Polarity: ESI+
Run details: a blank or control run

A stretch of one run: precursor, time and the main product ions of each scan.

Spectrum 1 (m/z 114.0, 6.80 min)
90.9;44 / 100.9;20 / 104.9;2 / 109.0;6 / 114.0;100

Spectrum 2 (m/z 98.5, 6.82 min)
78.0;40 / 78.5;7 / 80.0;9 / 84.0;9 / 87.0;100 / 87.5;7 / 88.0;9 / 88.5;8 / 89.9;15 / 90.0;6 / 96.0;27 / 97.0;10 / 98.5;45

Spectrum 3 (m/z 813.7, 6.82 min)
125.0;3 / 184.1;100 / 185.1;6 / 811.7;7 / 813.7;39

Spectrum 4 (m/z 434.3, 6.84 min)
81.1;3 / 82.1;3 / 86.1;5 / 170.9;4 / 178.9;3 / 180.9;3 / 184.1;14 / 186.0;3 / 196.9;7 / 205.9;2 / 206.9;2 / 214.9;3 / 237.1;3 / 238.0;8 / 251.1;5 / 253.0;2 / 256.0;34 / 260.6;3 / 262.2;3 / 264.3;17 / 269.1;2 / 274.0;3 / 329.2;4 / 332.5;3 / 360.8;3 / 365.2;4 / 386.1;3 / 386.3;2 / 392.1;3 / 424.3;6 / 425.0;3 / 425.3;54 / 425.5;4 / 425.8;34 / 426.3;15 / 434.3;100

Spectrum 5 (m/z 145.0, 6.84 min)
91.0;5 / 98.1;6 / 106.0;5 / 118.0;6 / 122.0;100 / 122.0;4 / 124.0;6 / 132.0;40 / 134.0;4 / 145.0;29

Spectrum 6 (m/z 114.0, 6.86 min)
82.0;1 / 90.9;59 / 100.9;24 / 109.0;5 / 111.5;1 / 114.0;100 / 114.1;1

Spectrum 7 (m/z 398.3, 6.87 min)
74.9;4 / 114.0;13 / 116.0;59 / 132.0;6 / 134.0;36 / 152.0;7 / 184.1;9 / 226.9;5 / 228.9;4 / 229.9;5 / 243.9;5 / 247.9;14 / 264.3;8 / 269.9;6 / 311.9;9 / 316.0;4 / 326.0;5 / 327.0;5 / 336.0;11 / 347.0;16 / 348.0;8 / 357.0;62 / 357.5;4 / 358.0;16 / 366.0;6 / 367.0;100 / 367.5;5 / 368.0;31 / 374.0;6 / 376.0;4 / 376.0;9 / 377.0;60 / 377.5;10 / 378.0;12 / 378.5;6 / 396.0;4

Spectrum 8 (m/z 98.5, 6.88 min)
77.0;11 / 87.0;100 / 87.5;24 / 88.0;6 / 88.7;5 / 90.0;8 / 95.0;18 / 96.0;11 / 97.0;42 / 98.5;64

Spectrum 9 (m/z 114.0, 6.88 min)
89.0;1 / 90.0;2 / 90.9;58 / 91.9;1 / 100.9;24 / 109.0;7 / 110.5;3 / 114.0;100

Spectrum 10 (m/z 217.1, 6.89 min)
115.0;6 / 123.0;5 / 129.0;5 / 131.1;5 / 133.9;4 / 133.9;15 / 134.9;5 / 151.0;4 / 151.9;4 / 152.0;7 / 169.9;10 / 171.0;4 / 175.0;12 / 175.9;4 / 176.0;4 / 177.0;13 / 189.9;6 / 193.0;5 / 194.0;12 / 201.1;12 / 201.9;5 / 217.1;100 / 217.1;5

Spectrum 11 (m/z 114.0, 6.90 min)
90.9;59 / 100.9;21 / 109.0;7 / 114.0;100 / 114.1;2

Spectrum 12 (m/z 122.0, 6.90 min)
91.0;6 / 92.9;3 / 98.9;6 / 99.9;33 / 100.9;9 / 109.9;14 / 111.5;2 / 112.0;7 / 114.0;100 / 115.9;20 / 118.0;6 / 122.0;6 / 122.0;2 / 122.1;3

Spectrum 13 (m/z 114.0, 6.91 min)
90.9;45 / 91.9;2 / 100.9;14 / 109.0;7 / 114.0;100 / 114.1;1

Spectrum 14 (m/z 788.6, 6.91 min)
86.1;3 / 99.0;6 / 125.0;6 / 127.1;2 / 184.1;100 / 185.1;5 / 208.9;2 / 247.9;2 / 317.1;2 / 376.6;2 / 691.9;2 / 728.1;2 / 729.9;3 / 747.9;4 / 785.6;2 / 785.7;6 / 786.6;5 / 788.6;21

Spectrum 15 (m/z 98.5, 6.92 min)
77.0;9 / 77.5;9 / 78.0;38 / 78.5;6 / 86.0;6 / 86.2;6 / 87.0;100 / 87.5;27 / 89.0;12 / 89.5;6 / 90.0;5 / 90.9;5 / 95.0;8 / 96.0;13 / 96.5;28 / 98.5;42

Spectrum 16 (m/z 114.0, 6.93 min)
90.0;1 / 90.9;56 / 91.9;2 / 93.0;1 / 100.9;26 / 101.9;2 / 109.0;6 / 114.0;100 / 114.1;1

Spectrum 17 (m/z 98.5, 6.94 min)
77.0;3 / 78.0;13 / 83.0;6 / 86.0;6 / 87.0;100 / 87.5;7 / 88.0;6 / 89.0;2 / 89.5;10 / 90.9;9 / 95.0;6 / 95.5;3 / 96.0;58 / 96.5;4 / 97.0;6 / 98.5;80

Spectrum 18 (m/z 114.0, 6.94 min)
74.9;1 / 90.9;53 / 98.0;1 / 100.0;1 / 100.9;31 / 101.5;1 / 101.9;2 / 104.9;1 / 109.0;10 / 111.5;1 / 114.0;100 / 114.1;1

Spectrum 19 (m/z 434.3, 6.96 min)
86.1;5 / 104.1;4 / 125.0;3 / 170.9;5 / 184.1;12 / 188.9;4 / 194.9;3 / 196.9;7 / 198.2;2 / 206.9;3 / 207.1;2 / 207.9;3 / 208.2;2 / 214.9;7 / 220.0;2 / 238.0;17 / 246.1;2 / 256.0;29 / 257.0;3 / 262.2;3 / 264.3;14 / 265.3;12 / 334.3;2 / 415.3;3 / 416.8;2 / 423.3;3 / 424.3;13 / 424.3;3 / 424.8;13 / 425.1;3 / 425.3;56 / 425.6;3 / 425.8;44 / 426.3;12 / 430.2;2 / 434.3;100

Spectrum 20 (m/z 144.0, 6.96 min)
81.1;5 / 90.9;5 / 92.9;6 / 99.0;4 / 118.0;4 / 118.0;5 / 122.0;100 / 132.0;37 / 138.0;4

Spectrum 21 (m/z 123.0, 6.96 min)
80.9;2 / 81.9;3 / 81.9;3 / 90.9;20 / 98.9;4 / 99.9;55 / 100.9;11 / 108.0;4 / 109.9;5 / 113.0;3 / 114.0;100 / 115.0;5 / 115.9;12 / 116.0;5 / 116.9;4 / 118.0;14 / 123.0;21 / 123.1;3

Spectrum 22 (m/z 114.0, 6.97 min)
90.9;49 / 100.9;15 / 109.0;8 / 114.0;100 / 114.1;1

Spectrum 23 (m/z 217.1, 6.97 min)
87.0;6 / 110.9;8 / 133.9;26 / 134.1;5 / 135.9;5 / 151.0;5 / 151.9;21 / 153.9;5 / 162.0;6 / 175.0;12 / 177.0;12 / 185.1;9 / 207.9;10 / 217.1;100

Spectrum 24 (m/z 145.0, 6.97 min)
114.5;3 / 117.0;3 / 122.0;100 / 123.0;7 / 132.0;34 / 134.5;3 / 145.0;28 / 145.0;5 / 145.1;3

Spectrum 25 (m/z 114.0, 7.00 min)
90.0;1 / 90.9;46 / 100.9;18 / 109.0;6 / 110.5;1 / 114.0;100

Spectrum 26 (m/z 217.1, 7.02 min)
81.1;6 / 133.9;35 / 134.9;3 / 141.1;5 / 148.1;5 / 151.9;5 / 151.9;25 / 159.0;4 / 169.9;4 / 174.9;4 / 174.9;6 / 190.9;4 / 191.0;7 / 193.0;13 / 197.0;6 / 197.9;6 / 217.0;5 / 217.1;100

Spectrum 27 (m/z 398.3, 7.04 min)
114.0;11 / 115.9;4 / 116.0;72 / 134.0;39 / 184.1;14 / 229.9;9 / 243.9;12 / 247.9;10 / 264.3;6 / 306.0;5 / 316.0;7 / 317.0;10 / 326.0;4 / 327.0;6 / 336.0;14 / 337.0;8 / 338.0;5 / 346.0;9 / 347.0;43 / 347.5;5 / 348.0;11 / 354.0;5 / 357.0;67 / 357.5;5 / 358.0;20 / 358.5;5 / 367.0;100 / 367.5;10 / 368.0;26 / 368.5;9 / 374.0;8 / 377.0;92 / 378.0;15 / 378.5;8 / 387.0;6 / 394.0;10

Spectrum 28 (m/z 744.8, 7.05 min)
184.1;42 / 204.1;9 / 257.0;12 / 262.3;9 / 264.3;20 / 306.3;8 / 338.1;9 / 347.0;9 / 424.3;10 / 425.3;39 / 425.8;15 / 431.3;16 / 433.3;16 / 433.8;25 / 434.3;70 / 434.8;100 / 435.3;13 / 435.8;10 / 436.3;16 / 445.8;10 / 448.3;10 / 456.3;10 / 490.9;9 / 507.4;11 / 576.5;8 / 579.5;10 / 603.1;8 / 605.6;23 / 622.0;21 / 623.0;12 / 651.5;10 / 656.1;8 / 696.1;9 / 704.0;10 / 733.1;8 / 744.8;14

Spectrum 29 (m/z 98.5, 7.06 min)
78.0;26 / 79.0;6 / 83.0;12 / 86.0;8 / 87.0;100 / 88.0;8 / 89.5;8 / 90.9;23 / 95.0;6 / 96.0;44 / 97.0;5 / 98.5;75

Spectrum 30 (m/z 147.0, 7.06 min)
105.9;5 / 122.0;3 / 124.0;100 / 130.1;5 / 132.0;9 / 134.0;36 / 138.0;4 / 147.0;33 / 147.0;6

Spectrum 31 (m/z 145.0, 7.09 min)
104.9;3 / 117.0;3 / 122.0;100 / 123.0;2 / 125.0;4 / 132.0;48 / 133.0;3 / 134.0;2 / 145.0;21

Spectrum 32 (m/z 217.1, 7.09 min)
128.9;5 / 133.9;58 / 135.9;4 / 135.9;6 / 143.0;4 / 149.9;5 / 151.9;24 / 152.9;5 / 166.9;8 / 172.0;6 / 175.0;12 / 175.0;5 / 177.0;6 / 205.1;7 / 217.1;5 / 217.1;100

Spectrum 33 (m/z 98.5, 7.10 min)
78.0;20 / 78.5;3 / 79.0;4 / 83.0;3 / 83.5;2 / 86.0;8 / 87.0;97 / 87.5;11 / 88.5;2 / 89.5;4 / 90.9;4 / 94.0;2 / 95.5;3 / 96.0;3 / 96.0;64 / 96.5;3 / 97.0;4 / 98.5;100

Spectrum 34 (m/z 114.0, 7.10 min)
90.9;50 / 100.9;19 / 101.5;2 / 101.9;1 / 109.0;5 / 110.5;1 / 114.0;100 / 114.1;1 / 114.1;1

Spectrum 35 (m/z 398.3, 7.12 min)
114.0;15 / 116.0;91 / 134.0;65 / 184.1;21 / 228.9;16 / 229.9;17 / 243.9;7 / 246.9;15 / 247.9;25 / 252.9;6 / 254.9;7 / 264.3;13 / 269.9;7 / 270.9;6 / 296.0;9 / 311.9;6 / 326.0;9 / 326.5;8 / 327.0;9 / 334.9;6 / 336.0;8 / 337.0;9 / 346.0;8 / 347.0;36 / 357.0;84 / 358.0;25 / 366.0;6 / 367.0;100 / 367.5;7 / 368.0;33 / 377.0;68 / 377.5;17 / 378.0;39 / 388.5;10 / 391.0;7 / 396.0;9

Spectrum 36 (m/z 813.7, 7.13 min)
125.0;3 / 184.1;100 / 185.1;8 / 811.7;7 / 813.7;49

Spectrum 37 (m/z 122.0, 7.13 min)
81.9;2 / 89.0;2 / 89.9;2 / 90.9;7 / 98.0;6 / 99.9;34 / 100.9;5 / 107.9;2 / 109.9;3 / 112.0;4 / 114.0;100 / 115.9;7 / 116.0;4 / 118.0;4 / 122.0;5 / 122.1;2

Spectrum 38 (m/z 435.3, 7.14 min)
86.1;6 / 93.1;5 / 97.1;5 / 98.1;5 / 162.9;6 / 166.1;6 / 170.9;5 / 178.9;7 / 184.1;31 / 188.9;8 / 196.9;21 / 206.9;6 / 214.9;11 / 232.9;4 / 238.0;34 / 240.0;6 / 256.0;59 / 257.0;5 / 260.1;7 / 264.3;33 / 265.3;16 / 274.0;9 / 293.7;6 / 302.7;5 / 363.2;5 / 424.3;20 / 424.8;15 / 425.3;100 / 425.5;6 / 425.8;35 / 426.3;14 / 426.4;5 / 430.3;6 / 433.3;16 / 433.8;15 / 435.3;45

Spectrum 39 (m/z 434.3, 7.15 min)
86.1;3 / 93.1;3 / 95.1;3 / 104.1;2 / 125.0;5 / 133.9;2 / 159.0;2 / 163.5;2 / 170.9;2 / 180.9;2 / 184.1;29 / 196.9;7 / 214.9;2 / 238.0;8 / 238.0;2 / 241.7;2 / 256.0;27 / 260.1;2 / 260.6;2 / 262.3;2 / 264.3;21 / 265.3;5 / 274.0;4 / 293.2;2 / 293.7;2 / 365.2;2 / 367.2;2 / 424.3;11 / 424.8;4 / 425.3;50 / 425.8;16 / 425.9;2 / 426.3;8 / 426.8;3 / 434.3;100 / 434.6;2

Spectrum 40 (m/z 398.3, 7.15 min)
114.0;9 / 116.0;94 / 118.0;9 / 134.0;68 / 184.1;14 / 212.9;9 / 229.9;12 / 245.9;7 / 247.9;13 / 248.9;9 / 264.3;6 / 290.9;7 / 296.0;10 / 326.0;11 / 336.0;20 / 336.5;7 / 337.0;12 / 346.0;11 / 347.0;24 / 347.5;8 / 348.0;12 / 356.0;8 / 357.0;68 / 357.5;15 / 366.0;9 / 367.0;92 / 367.5;26 / 368.0;24 / 374.0;7 / 376.0;8 / 377.0;100 / 377.5;10 / 378.0;34 / 378.5;7 / 387.0;7 / 394.0;9
